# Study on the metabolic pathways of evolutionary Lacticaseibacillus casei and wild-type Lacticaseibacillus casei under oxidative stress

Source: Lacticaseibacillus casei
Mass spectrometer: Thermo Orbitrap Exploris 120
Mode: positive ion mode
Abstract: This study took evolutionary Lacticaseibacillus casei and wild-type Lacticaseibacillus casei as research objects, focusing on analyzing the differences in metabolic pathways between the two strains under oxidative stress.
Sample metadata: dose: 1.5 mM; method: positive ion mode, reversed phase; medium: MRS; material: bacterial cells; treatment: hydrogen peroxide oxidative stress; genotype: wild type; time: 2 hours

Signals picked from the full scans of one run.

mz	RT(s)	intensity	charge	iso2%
573.2773	224	2.3e6	-	-
495.2994	224	2.1e6	-	-
430.6886	224	2.1e6	-	-
486.2853	225	1.3e7	2	-
627.3517	225	1.0e7	1	-
593.7860	225	3.0e6	2	-
601.8441	225	2.7e6	-	-
314.1787	225	2.6e6	2	-
814.4566	225	2.3e6	-	-
586.3068	225	2.0e6	-	-
650.4325	225	7.2e6	1	-
586.8345	225	6.6e6	1	-
245.1859	225	4.8e6	-	-
578.3215	225	4.7e6	-	-
353.7148	225	2.8e6	-	-
601.3153	225	2.8e6	-	-
734.4540	225	2.0e6	-	-
129.0910	225	1.9e6	-	-
345.2013	225	1.2e7	2	-
689.3957	225	1.0e7	1	12
395.2264	225	6.7e6	2	-
692.3503	225	2.6e6	1	-
711.3778	225	2.3e6	-	-
303.1907	225	2.0e6	-	-
406.7644	226	9.7e6	2	-
403.7397	226	7.8e6	-	-
789.4458	226	6.2e6	1	-
437.2373	226	5.5e6	2	-
896.5434	226	4.4e6	1	-
494.7983	226	4.2e6	-	-
318.6732	226	3.1e6	-	-
429.2931	226	2.9e6	-	-
658.3941	226	2.1e6	-	-
851.4846	226	1.1e7	1	14
812.5226	226	9.7e6	1	-
608.8474	226	9.3e6	2	-
445.7502	226	8.5e6	2	-
448.7756	226	8.1e6	-	-
615.7991	226	4.2e6	2	-
496.2771	226	3.8e6	1	-
873.4661	226	3.5e6	1	-
587.3347	226	3.2e6	-	-
87.1660	226	2.8e6	-	-
516.8118	226	9.1e6	2	-
194.0812	226	8.5e6	-	-
622.3213	226	7.4e6	1	-
600.3335	226	6.9e6	2	-
525.3254	226	5.2e6	2	-
504.3379	226	3.4e6	-	-
531.3156	226	2.4e6	-	-
453.2052	226	2.1e6	-	-
578.8220	226	2.1e6	-	-
265.0972	226	4.1e6	-	-
653.3391	226	3.1e6	-	-
266.1018	226	2.3e6	-	-
148.0757	226	2.1e6	-	-
325.2039	227	1.3e7	2	-
649.4018	227	1.3e7	-	-
428.7774	227	7.1e6	2	-
333.7172	227	4.8e6	-	-
70.3744	227	3.9e6	-	-
640.3155	227	2.6e6	-	-
750.4487	227	1.4e7	1	-
538.8250	227	1.3e7	2	-
630.8608	227	1.3e7	2	-
479.3027	227	1.1e7	2	-
375.7277	227	8.3e6	2	-
467.7633	227	7.5e6	2	-
425.7528	227	6.8e6	-	-
470.7883	227	6.6e6	-	-
733.4217	227	5.9e6	1	-
856.5493	227	5.7e6	1	-
622.3502	227	5.7e6	2	-
694.4591	227	4.9e6	1	-
895.5114	227	4.7e6	-	-
473.2760	227	4.5e6	-	-
637.8127	227	4.5e6	2	-
70.4301	227	4.2e6	-	-
671.3814	227	4.1e6	-	-
833.4711	227	3.8e6	-	-
639.3167	227	3.6e6	-	-
940.5709	227	2.4e6	-	-
630.3308	227	2.2e6	-	-
513.2875	227	1.1e7	2	-
547.3374	227	9.8e6	2	-
811.4900	227	7.7e6	-	-
459.2502	227	4.3e6	2	-
417.2395	227	4.0e6	-	-
71.3205	227	3.8e6	-	-
645.8701	227	3.0e6	-	-
643.8893	227	2.5e6	-	-
917.4920	227	2.4e6	-	-
652.8741	228	1.3e7	2	-
70.4304	228	6.5e6	-	-
661.3297	228	6.0e6	2	-
71.3763	228	2.5e6	-	-
70.3746	228	1.0e7	-	-
644.3599	228	7.5e6	2	-
501.3160	228	6.8e6	2	-
72.8204	228	6.0e6	-	-
